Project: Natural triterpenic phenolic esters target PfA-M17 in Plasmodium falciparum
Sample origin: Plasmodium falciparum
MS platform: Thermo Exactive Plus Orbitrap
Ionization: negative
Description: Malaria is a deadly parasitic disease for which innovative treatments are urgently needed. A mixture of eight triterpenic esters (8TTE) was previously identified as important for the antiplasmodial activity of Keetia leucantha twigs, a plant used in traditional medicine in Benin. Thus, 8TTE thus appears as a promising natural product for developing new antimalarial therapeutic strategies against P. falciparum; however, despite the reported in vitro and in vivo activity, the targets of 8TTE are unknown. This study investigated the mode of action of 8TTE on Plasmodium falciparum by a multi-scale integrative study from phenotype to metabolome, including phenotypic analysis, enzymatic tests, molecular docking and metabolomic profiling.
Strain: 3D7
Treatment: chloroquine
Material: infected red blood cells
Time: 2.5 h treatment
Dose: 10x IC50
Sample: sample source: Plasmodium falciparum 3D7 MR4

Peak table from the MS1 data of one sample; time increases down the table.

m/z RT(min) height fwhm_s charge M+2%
211.000 8.03 1.5e6 7 1 -
287.051 8.04 1.4e6 5 1 -
290.042 8.04 4.6e5 7 1 -
250.157 8.06 4.3e5 34 - -
110.985 8.07 3.7e6 4 - -
195.042 8.08 1.5e6 12 - -
116.972 8.08 1.3e6 4 - -
146.961 8.08 6.8e5 8 - -
110.985 8.09 3.6e6 4 - -
289.032 8.09 1.4e6 11 1 3
286.151 8.10 5.2e5 33 - -
168.943 8.10 4.6e5 8 - -
321.230 8.11 7.2e5 33 1 34
267.064 8.11 7.1e5 12 1 5
265.168 8.11 7.1e5 33 1 31
92.927 8.12 1.2e6 17 - -
202.094 8.13 2.6e6 19 - -
103.040 8.15 2.3e6 4 - -
89.024 8.16 3.5e6 4 - -
216.092 8.16 2.9e6 32 1 -
259.021 8.16 1.9e6 14 - -
116.972 8.17 1.6e6 5 - -
249.054 8.19 3.1e6 5 1 5
284.154 8.19 7.5e5 34 - -
156.924 8.19 4.3e5 33 - -
156.990 8.23 6.6e5 34 - -
103.040 8.24 2.8e6 6 - -
218.089 8.24 1.9e6 24 - -
195.042 8.24 1.8e6 26 1 -
92.928 8.24 1.4e6 7 - -
154.927 8.24 1.3e6 33 - -
223.019 8.24 1.3e6 23 - -
171.006 8.24 8.8e5 15 1 -
118.969 8.24 6.2e5 30 - -
94.925 8.25 9.7e5 33 - -
252.172 8.25 5.0e5 30 - -
89.024 8.27 3.2e6 5 - -
103.040 8.27 2.7e6 4 - -
247.092 8.28 4.0e6 7 1 2
283.069 8.28 5.9e5 7 1 33
92.928 8.33 1.3e6 9 - -
213.070 8.34 7.2e5 32 1 -
218.089 8.35 1.7e6 8 - -
259.021 8.36 2.9e6 8 1 2
116.893 8.37 1.0e6 2 - -
499.250 8.37 5.2e5 6 1 -
239.058 8.39 1.4e6 5 1 31
116.893 8.40 2.0e6 3 - -
217.082 8.40 1.6e6 6 1 -
253.058 8.40 6.7e5 5 1 32
114.895 8.41 1.6e6 5 - -
118.890 8.41 5.5e5 5 - -
322.043 8.41 5.3e5 8 1 -
386.001 8.44 4.7e5 5 1 88
364.034 8.45 7.8e5 12 - -
141.091 8.45 4.7e5 38 - -
306.065 8.46 8.6e5 7 - -
306.082 8.46 7.9e5 10 1 -
342.051 8.46 7.4e5 9 - -
158.118 8.46 4.7e5 20 - -
307.073 8.47 1.2e6 9 - -
219.086 8.50 9.8e5 27 - -
89.024 8.52 3.0e6 2 - -
404.051 8.52 1.5e6 12 1 -
635.139 8.52 5.6e5 10 - -
96.969 8.54 4.5e6 3 - -
160.061 8.54 1.9e6 7 1 -
328.057 8.55 3.9e6 12 1 5
322.169 8.55 5.7e5 7 1 58
103.040 8.58 4.4e6 6 - -
89.024 8.58 3.1e6 5 - -
184.001 8.60 1.7e6 12 - -
219.086 8.61 1.2e6 6 - -
178.972 8.61 1.1e6 5 - -
127.001 8.61 1.0e6 6 - -
218.089 8.61 1.0e6 6 - -
211.073 8.62 2.4e6 62 1 34
94.925 8.62 7.4e5 21 - -
197.039 8.62 6.5e5 66 - -
146.982 8.62 4.3e5 27 - -
89.024 8.63 2.8e6 4 - -
156.924 8.63 4.9e5 27 - -
229.011 8.68 5.6e5 18 1 -
116.972 8.69 1.9e6 11 1 36
194.094 8.69 1.9e6 52 1 33
195.042 8.69 1.9e6 28 - -
154.927 8.69 1.4e6 26 - -
160.998 8.69 1.2e6 27 - -
92.928 8.70 1.1e6 21 - -
89.024 8.73 2.8e6 10 - -
103.040 8.77 4.8e6 4 - -
322.043 8.80 2.3e6 11 1 -
171.027 8.81 8.9e5 28 - -
178.972 8.82 1.6e6 24 - -
127.001 8.82 1.2e6 20 - -
89.024 8.86 2.5e6 9 - -
130.050 8.88 2.5e6 3 - -
198.051 8.91 8.8e5 7 1 -
259.021 8.92 1.2e6 21 1 -
88.040 8.93 6.5e5 7 - -
130.050 8.94 4.3e6 4 1 -
96.969 8.97 4.5e6 4 - -
168.990 8.99 2.2e6 9 - -
143.991 8.99 1.4e6 2 - -
119.946 9.04 8.7e5 10 - -
97.965 9.05 1.2e6 5 - -
188.017 9.05 1.1e6 9 1 -
181.946 9.05 5.0e5 10 - -
143.991 9.06 2.5e6 8 1 1
159.964 9.06 4.4e5 7 - -
124.983 9.08 2.4e6 6 - -
171.986 9.09 5.5e5 9 - -
155.009 9.11 2.9e6 7 1 -
87.008 9.12 1.9e6 15 - -
154.928 9.18 6.1e5 17 - -
116.972 9.19 1.0e6 19 - -
116.928 9.20 5.1e5 21 - -
181.009 9.22 8.7e5 18 1 -
174.956 9.22 5.0e5 57 - -
168.990 9.23 3.7e6 23 1 1
223.019 9.23 2.7e6 49 1 -
185.042 9.23 2.4e6 20 - -
219.086 9.23 2.0e6 50 1 -
127.001 9.23 1.2e6 28 - -
155.001 9.23 8.2e5 52 - -
155.032 9.23 6.0e5 21 - -
250.993 9.23 5.2e5 16 - -
113.022 9.23 4.3e5 20 - -
249.054 9.24 3.1e6 8 1 9
156.990 9.24 1.1e6 52 - -
169.047 9.24 9.2e5 20 - -
159.065 9.24 8.8e5 54 - -
121.031 9.24 5.1e5 83 - -
216.159 9.26 4.4e5 22 - -
110.975 9.28 5.8e5 6 - -
96.969 9.29 4.5e6 3 - -
96.969 9.32 4.6e6 2 - -
200.165 9.32 2.4e6 15 1 -
308.124 9.32 1.2e6 8 1 -
99.006 9.32 8.2e5 18 - -
158.118 9.37 3.3e6 18 - -
115.040 9.37 8.7e5 9 1 -
214.180 9.38 4.7e6 16 1 1
218.139 9.38 3.9e6 81 - -
144.967 9.38 6.3e5 12 - -
169.011 9.39 3.7e6 7 1 1
213.037 9.39 6.4e5 8 1 -
197.006 9.41 1.2e6 5 1 -
100.040 9.42 1.1e6 60 - -
100.040 9.45 1.3e6 3 - -
87.008 9.51 4.6e6 2 - -
601.076 9.53 5.1e5 7 2 -
540.051 9.54 1.9e6 8 1 4
200.165 9.57 1.9e6 4 - -
302.135 9.63 4.4e5 7 1 -
364.117 9.64 4.8e5 6 1 -
300.134 9.66 5.1e5 8 1 -
306.075 9.71 4.5e5 38 - -
200.165 9.72 3.1e6 10 - -
185.042 9.72 1.9e6 10 - -
194.094 9.72 6.4e5 42 1 -
185.042 9.79 1.9e6 15 - -
320.091 9.79 1.5e6 8 1 5
200.165 9.85 3.2e6 12 - -
173.002 9.86 9.7e5 7 1 4
158.118 9.95 3.6e6 35 1 -
217.002 9.95 1.8e6 28 - -
178.972 9.95 8.8e5 81 - -
223.019 9.96 2.2e6 110 - -
211.074 9.96 4.6e5 115 - -
218.138 10.02 2.6e6 11 - -
377.112 10.10 5.0e5 8 1 -
217.002 10.11 1.8e6 11 - -
185.042 10.15 1.7e6 11 - -
158.118 10.17 3.0e6 5 - -
148.007 10.20 7.2e5 8 1 5
205.028 10.26 1.2e6 8 1 9
218.138 10.28 2.1e6 12 - -
313.079 10.33 1.5e6 14 1 -
213.016 10.37 1.4e6 11 1 -
217.002 10.38 1.9e6 10 - -
155.032 10.38 5.9e5 81 - -
259.129 10.38 5.3e5 9 1 -
201.168 10.39 4.4e5 81 - -
309.108 10.40 6.0e5 8 1 -
282.167 10.41 5.3e5 78 - -
200.165 10.43 3.6e6 29 - -
245.113 10.50 2.8e6 5 1 -
267.095 10.50 4.7e5 7 1 -
312.157 10.54 4.9e5 71 - -
217.002 10.55 1.9e6 9 - -
405.030 10.57 1.4e6 8 1 -
421.004 10.57 6.8e5 8 1 -
345.009 10.57 5.6e5 8 1 -
647.062 10.57 9.5e5 6 1 5
214.176 10.58 4.3e5 8 - -
451.350 10.63 4.4e5 55 - -
298.162 10.65 5.7e5 75 - -
263.070 10.66 7.7e5 6 1 -
297.186 10.67 8.1e5 63 - -
